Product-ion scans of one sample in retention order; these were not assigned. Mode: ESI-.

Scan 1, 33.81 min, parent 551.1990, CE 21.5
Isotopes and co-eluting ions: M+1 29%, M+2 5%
mzs: [68.9943,112.9842]
intensities: [11,100]

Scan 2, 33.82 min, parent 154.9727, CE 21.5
mzs: [58.9900,60.9856,68.9942,112.9842]
intensities: [11,26,19,100]

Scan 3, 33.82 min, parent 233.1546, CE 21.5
mzs: [70.8901,70.8937,100.9243,112.9842,137.0029,138.9988,157.8843,158.8840,158.8929,159.8928,188.9411,200.8659,200.9393,201.8645,201.9403,233.1550]
intensities: [5,2,1,9,2,32,5,3,4,6,5,5,19,3,17,100]

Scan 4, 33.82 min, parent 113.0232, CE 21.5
mzs: [68.9942]
intensities: [100]

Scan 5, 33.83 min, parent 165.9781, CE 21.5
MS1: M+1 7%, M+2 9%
mzs: [57.9745,134.0058,165.9780]
intensities: [1,1,100]

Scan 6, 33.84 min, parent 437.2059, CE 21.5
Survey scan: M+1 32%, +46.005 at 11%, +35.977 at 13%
mzs: [68.9943,112.9842]
intensities: [8,100]

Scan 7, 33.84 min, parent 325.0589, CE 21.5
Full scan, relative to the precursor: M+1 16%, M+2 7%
mzs: [162.0247,163.0325,325.0588]
intensities: [31,17,100]

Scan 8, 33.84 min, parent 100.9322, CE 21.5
mzs: [57.0329,91.0928,95.9223,100.9321]
intensities: [4,3,3,100]

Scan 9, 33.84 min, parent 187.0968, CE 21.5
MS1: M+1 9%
mzs: [59.0125,99.9244,100.9321,115.9193,116.9272,125.0594,125.0958,126.0993,129.9342,141.1273,142.8969,143.0696,143.8976,158.8920,159.8929,169.0871,187.0969]
intensities: [2,7,2,5,3,4,48,5,2,2,16,3,20,23,30,2,100]

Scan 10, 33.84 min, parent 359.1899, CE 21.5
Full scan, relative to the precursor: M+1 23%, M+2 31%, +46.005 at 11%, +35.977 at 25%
mzs: [95.0476,110.9947,112.9845,233.1655,295.1808]
intensities: [27,29,77,100,77]

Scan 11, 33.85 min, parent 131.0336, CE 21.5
mzs: [85.0645,87.0436,113.9253,117.8743,131.0337]
intensities: [35,100,25,12,36]

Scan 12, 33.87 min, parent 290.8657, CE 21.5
mzs: [164.8882,258.8757]
intensities: [11,100]

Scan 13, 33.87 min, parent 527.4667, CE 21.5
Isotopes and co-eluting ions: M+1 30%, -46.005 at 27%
mzs: [69.9298,69.9339,91.0202,94.0578,107.0298,112.9839,119.0431,212.9109,221.0688,241.9134,359.3812,435.4219,503.9974,527.4662]
intensities: [3,8,2,1,1,2,1,2,1,3,1,2,1,100]

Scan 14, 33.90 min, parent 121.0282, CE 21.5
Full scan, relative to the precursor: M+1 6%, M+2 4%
mzs: [70.2939,89.7725,92.6567,97.2657,121.0282]
intensities: [22,2,3,3,100]

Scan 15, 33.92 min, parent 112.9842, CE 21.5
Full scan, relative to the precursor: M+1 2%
mzs: [68.9942,112.9842]
intensities: [100,10]

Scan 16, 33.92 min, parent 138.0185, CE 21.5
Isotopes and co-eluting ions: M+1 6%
mzs: [94.0364,96.9588,108.0201,138.0184]
intensities: [2,2,13,100]

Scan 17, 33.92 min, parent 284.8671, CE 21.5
mzs: [112.9842,158.8894,252.8771]
intensities: [6,7,100]

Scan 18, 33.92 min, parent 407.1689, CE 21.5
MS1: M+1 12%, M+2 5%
mzs: [68.9942,112.9843]
intensities: [6,100]

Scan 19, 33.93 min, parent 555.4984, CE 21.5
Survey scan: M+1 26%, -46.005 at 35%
mzs: [82.0793,91.0205,109.8455,127.0916,133.0675,207.7932,350.3633,463.4499,555.4980]
intensities: [1,1,1,1,2,2,1,3,100]

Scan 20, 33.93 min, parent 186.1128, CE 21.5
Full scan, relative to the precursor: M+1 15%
mzs: [52.9790,99.9245,112.9840,125.0959,142.8969,158.8922,186.1128]
intensities: [3,4,5,57,21,30,100]

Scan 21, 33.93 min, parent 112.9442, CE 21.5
mzs: [68.9942]
intensities: [100]

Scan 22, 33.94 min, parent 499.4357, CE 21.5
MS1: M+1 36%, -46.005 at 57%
mzs: [61.9867,91.0208,105.9768,112.9841,141.1085,261.1357,347.0863,385.2419,407.3913,499.4350]
intensities: [2,2,2,7,2,2,2,2,4,100]

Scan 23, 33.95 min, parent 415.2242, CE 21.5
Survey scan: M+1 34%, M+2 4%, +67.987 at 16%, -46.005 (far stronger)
mzs: [111.1192,112.9840,212.9106,241.9133]
intensities: [73,64,100,80]

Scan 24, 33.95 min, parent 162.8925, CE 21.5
mzs: [71.0124,91.0210,91.1204,118.9912,119.0490,151.0600,162.8925]
intensities: [1,2,1,5,6,1,100]

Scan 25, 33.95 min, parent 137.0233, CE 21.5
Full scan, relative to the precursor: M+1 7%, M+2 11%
mzs: [92.1174,93.0330,93.0442,108.0201,137.0234]
intensities: [5,100,13,17,77]

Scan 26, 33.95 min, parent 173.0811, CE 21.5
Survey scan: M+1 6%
mzs: [57.0331,59.0123,59.9842,70.9814,76.9573,78.9531,89.0230,111.0803,112.9841,127.1117,129.0540,129.0908,129.8773,156.8939,173.0810]
intensities: [6,7,3,13,5,8,3,45,10,7,5,5,3,6,100]

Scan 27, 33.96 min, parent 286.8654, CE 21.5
mzs: [112.9840,160.8874,254.8753]
intensities: [13,12,100]

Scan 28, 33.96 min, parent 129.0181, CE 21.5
mzs: [61.9867,85.0279,101.0231,129.0182]
intensities: [33,100,30,45]

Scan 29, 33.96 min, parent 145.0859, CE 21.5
mzs: [68.9751,83.0487,99.0799,99.9244,100.9322,101.0593,101.9320,115.9193,116.9195,145.0860]
intensities: [100,31,16,5,31,33,4,84,9,23]

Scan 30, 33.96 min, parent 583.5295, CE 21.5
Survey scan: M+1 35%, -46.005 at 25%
mzs: [67.9986,88.0958,91.0203,93.0162,112.9841,133.0677,144.9220,413.7370,423.0493,491.4836,583.5291]
intensities: [2,2,3,2,3,3,2,2,2,5,100]

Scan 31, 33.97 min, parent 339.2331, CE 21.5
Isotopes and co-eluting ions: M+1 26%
mzs: [163.1114,339.2329]
intensities: [3,100]

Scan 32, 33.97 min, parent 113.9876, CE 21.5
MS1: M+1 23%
mzs: [59.0487,68.9942,69.9976,113.9876]
intensities: [5,100,86,15]

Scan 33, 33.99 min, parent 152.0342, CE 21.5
mzs: [108.0436,122.0358,125.0233,152.0342]
intensities: [2,4,2,100]

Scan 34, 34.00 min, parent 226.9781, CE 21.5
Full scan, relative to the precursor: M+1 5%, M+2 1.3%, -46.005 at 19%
mzs: [68.9942,112.9842]
intensities: [8,100]

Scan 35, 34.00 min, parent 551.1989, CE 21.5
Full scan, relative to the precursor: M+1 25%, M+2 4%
mzs: [68.9942,112.9842]
intensities: [10,100]

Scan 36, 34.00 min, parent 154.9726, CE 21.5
mzs: [58.9899,60.9856,68.9942,112.9842]
intensities: [12,25,16,100]

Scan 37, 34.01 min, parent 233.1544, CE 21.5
mzs: [83.0488,112.9841,137.0034,138.9988,157.8838,158.8826,158.8922,159.8927,188.9417,189.9405,200.8651,200.9393,201.8642,201.9402,233.1522]
intensities: [2,9,1,31,5,2,5,6,7,1,5,19,4,20,100]

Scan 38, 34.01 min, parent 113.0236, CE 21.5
mzs: [68.9942]
intensities: [100]

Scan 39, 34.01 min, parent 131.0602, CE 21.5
mzs: [85.0643,87.0436,91.0528,99.9242,113.0234,113.9246,131.0601]
intensities: [14,27,3,4,5,8,100]

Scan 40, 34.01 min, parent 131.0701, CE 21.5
mzs: [68.9607,85.0645,87.0437,99.9244,113.0234,113.9252,131.0701]
intensities: [100,12,24,5,4,7,22]

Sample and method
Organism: Solanum lycopersicum
MS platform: Thermo Q Exactive Plus Orbitrap
Strain: Moneymaker
Treatment: control (no waterlogging)
Extract: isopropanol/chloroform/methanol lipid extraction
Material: roots
Method: C30 reversed phase, negative mode
Run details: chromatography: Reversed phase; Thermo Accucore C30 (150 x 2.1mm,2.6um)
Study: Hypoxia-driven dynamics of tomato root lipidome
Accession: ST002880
